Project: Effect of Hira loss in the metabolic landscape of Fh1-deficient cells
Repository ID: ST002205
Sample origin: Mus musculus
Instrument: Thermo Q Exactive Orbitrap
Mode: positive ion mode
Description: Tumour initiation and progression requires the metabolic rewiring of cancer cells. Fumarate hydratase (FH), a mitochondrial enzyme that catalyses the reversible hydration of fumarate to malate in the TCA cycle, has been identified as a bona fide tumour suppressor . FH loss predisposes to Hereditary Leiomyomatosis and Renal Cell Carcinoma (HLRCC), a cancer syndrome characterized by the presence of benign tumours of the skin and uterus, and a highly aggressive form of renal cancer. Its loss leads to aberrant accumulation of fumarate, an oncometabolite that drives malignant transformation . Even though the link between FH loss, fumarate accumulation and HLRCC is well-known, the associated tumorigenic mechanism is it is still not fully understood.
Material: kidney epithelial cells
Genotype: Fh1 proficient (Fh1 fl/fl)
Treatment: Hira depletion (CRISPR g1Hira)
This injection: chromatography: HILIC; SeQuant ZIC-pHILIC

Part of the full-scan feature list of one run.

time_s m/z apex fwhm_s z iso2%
484 114.055 3.0e5 12 - -
484 261.159 2.6e5 12 - -
486 125.071 2.8e6 61 - -
486 409.176 1.9e6 12 1 -
486 141.066 1.3e6 80 - -
486 241.154 1.1e6 39 - -
486 377.140 8.1e5 10 - -
486 158.081 7.4e5 37 - -
486 120.081 5.1e5 87 - -
486 276.196 5.0e5 14 - -
486 127.050 4.2e5 41 - -
486 136.062 3.8e5 10 - -
486 149.027 3.8e5 9 - -
486 112.076 3.4e5 17 - -
486 405.172 3.1e5 25 - -
486 441.201 3.0e5 12 - -
487 111.117 6.0e5 35 - -
487 231.124 4.6e5 32 - -
487 187.127 4.0e5 35 - -
487 414.259 3.7e5 15 - -
487 401.194 3.5e5 12 - -
487 185.092 3.4e5 12 - -
487 136.087 3.3e5 31 - -
487 129.102 3.2e5 12 - -
487 286.201 3.2e5 13 - -
487 289.139 3.0e5 8 - -
487 72.081 3.0e5 7 - -
487 395.170 2.7e5 6 - -
487 388.253 2.5e5 14 - -
488 440.205 9.3e5 39 - -
488 394.188 3.5e5 32 - -
488 138.066 2.8e5 17 - -
489 228.123 7.0e5 56 - -
489 230.113 6.7e5 14 - -
489 279.159 6.3e5 38 - -
489 150.058 5.2e5 45 - -
489 288.143 5.1e5 35 - -
489 249.108 4.8e5 13 - -
489 370.233 3.8e5 16 - -
489 301.142 3.3e5 9 - -
489 170.081 3.2e5 8 - -
489 428.275 2.8e5 9 - -
490 276.066 1.0e6 16 - -
490 100.112 4.7e5 29 - -
490 457.268 3.1e5 14 - -
490 156.138 2.7e5 31 - -
491 486.280 4.9e5 20 - -
491 212.075 4.6e5 20 - -
491 232.117 3.6e5 21 - -
491 299.161 3.0e5 24 - -
491 200.093 2.9e5 9 - -
491 203.139 2.5e5 17 - -
492 400.243 2.6e6 58 - -
492 90.055 2.5e6 16 - -
492 204.087 1.5e6 10 1 -
492 425.177 7.0e5 40 - -
492 111.055 5.8e5 45 - -
492 246.181 4.2e5 15 - -
492 144.085 3.2e5 32 - -
492 163.071 3.1e5 9 - -
492 218.102 3.1e5 29 - -
492 274.187 3.0e5 14 - -
492 205.037 2.6e5 22 - -
492 317.154 2.6e5 8 - -
492 145.097 2.4e5 10 - -
494 656.251 1.5e6 44 - -
494 330.008 1.3e6 62 - -
494 446.168 1.1e6 20 - -
494 344.034 5.7e5 19 - -
494 332.999 4.4e5 22 - -
494 550.707 3.9e5 16 - -
494 86.096 3.6e5 6 - -
494 174.992 3.0e5 9 - -
494 372.065 2.5e5 21 - -
495 98.983 4.5e5 9 - -
495 353.206 4.2e5 19 - -
495 169.097 3.0e5 16 - -
495 155.081 2.7e5 16 - -
495 253.179 2.5e5 22 - -
495 183.101 2.4e5 15 - -
496 86.060 1.4e6 35 - -
496 99.055 3.4e5 8 - -
496 212.061 3.0e5 23 - -
496 235.154 2.5e5 32 - -
497 252.996 8.3e5 39 - -
497 461.138 5.6e5 28 - -
497 332.005 4.6e5 39 - -
497 224.185 2.5e5 25 - -
497 210.079 2.5e5 12 - -
497 249.123 2.4e5 32 - -
498 88.076 1.7e6 29 - -
498 98.984 4.8e5 25 - -
498 96.064 3.5e5 15 - -
498 212.176 3.0e5 12 - -
498 163.053 2.8e5 36 - -
498 122.081 2.6e5 8 - -
498 212.132 2.4e5 8 - -
499 188.103 2.5e6 18 1 -
499 105.074 8.9e5 30 - -
499 113.071 6.8e5 43 - -
499 317.173 5.3e5 15 - -
499 346.031 4.1e5 23 - -
499 385.196 4.1e5 30 - -
499 336.180 3.3e5 8 - -
499 658.248 2.6e5 14 - -
501 382.200 2.7e6 37 1 -
501 212.108 1.7e6 61 - -
501 204.098 1.3e6 14 - -
501 458.216 9.8e5 12 1 -
501 212.077 6.8e5 16 - -
501 401.247 5.1e5 39 - -
501 186.087 4.3e5 9 - -
501 241.129 4.0e5 6 - -
501 100.076 3.7e5 35 - -
501 187.071 3.4e5 12 - -
501 212.071 3.4e5 16 - -
501 127.086 3.2e5 13 - -
501 172.110 2.9e5 25 - -
502 226.107 4.1e5 29 - -
502 312.158 3.2e5 22 - -
502 86.096 3.1e5 9 - -
503 247.057 2.0e6 12 1 -
503 405.199 1.1e6 46 - -
503 480.126 5.6e5 10 - -
503 307.026 4.7e5 21 - -
503 244.118 4.2e5 36 - -
503 445.665 3.5e5 21 - -
503 388.196 3.2e5 7 - -
503 786.162 2.9e5 9 - -
503 378.132 2.5e5 6 - -
504 79.021 2.7e6 25 - -
504 162.076 7.9e5 60 - -
504 269.039 6.8e5 12 - -
504 308.091 4.9e5 21 - -
504 89.071 2.8e5 7 - -
505 251.054 4.7e5 30 - -
506 234.108 8.1e5 15 - -
506 263.073 3.6e5 14 - -
506 445.195 3.5e5 7 - -
506 205.143 3.3e5 27 - -
506 227.139 3.2e5 10 - -
506 154.086 2.9e5 13 - -
506 265.165 2.6e5 8 - -
506 517.117 2.4e5 10 - -
507 194.117 2.7e6 63 - -
507 190.107 2.5e6 43 - -
507 187.107 1.6e6 32 - -
507 146.081 1.6e6 8 - -
507 160.097 1.4e6 45 - -
507 251.000 1.4e6 42 - -
507 270.148 1.4e6 55 - -
507 134.081 1.1e6 13 - -
507 165.113 1.0e6 46 - -
507 146.980 9.7e5 47 - -
507 157.097 9.5e5 15 - -
507 129.066 9.2e5 23 - -
507 149.023 8.9e5 39 - -
507 216.066 8.4e5 32 - -
507 168.069 7.1e5 32 - -
507 225.134 7.1e5 23 - -
507 150.058 7.0e5 10 - -
507 126.055 7.0e5 21 - -
507 162.112 6.3e5 10 - -
507 290.134 6.2e5 28 - -
507 142.086 5.9e5 37 - -
507 198.097 5.4e5 8 - -
507 302.070 5.3e5 18 - -
507 125.107 5.2e5 8 - -
507 141.113 4.6e5 42 - -
507 188.175 4.6e5 38 - -
507 258.132 4.5e5 10 - -
507 217.107 4.2e5 14 - -
507 199.623 4.2e5 9 - -
507 140.011 4.0e5 23 - -
507 174.992 4.0e5 9 - -
507 151.123 4.0e5 5 - -
507 158.154 3.9e5 8 - -
507 176.092 3.7e5 21 - -
507 151.096 3.7e5 43 - -
507 198.123 3.6e5 32 - -
507 185.092 3.6e5 6 - -
507 168.113 3.5e5 27 - -
507 330.154 3.3e5 9 - -
507 173.092 3.2e5 10 - -
507 258.152 3.2e5 34 - -
507 102.091 3.1e5 21 - -
507 248.169 3.0e5 35 - -
507 149.071 2.7e5 7 - -
507 275.258 2.7e5 10 - -
507 126.074 2.6e5 10 - -
509 298.096 7.5e5 35 - -
509 657.253 4.2e5 36 - -
509 297.159 3.7e5 31 - -
509 492.117 3.1e5 13 - -
509 126.091 2.9e5 10 - -
509 340.122 2.6e5 7 - -
509 350.120 2.5e5 24 - -
509 289.139 2.5e5 6 - -
510 275.103 2.3e6 38 1 -
510 386.145 1.8e6 22 1 -
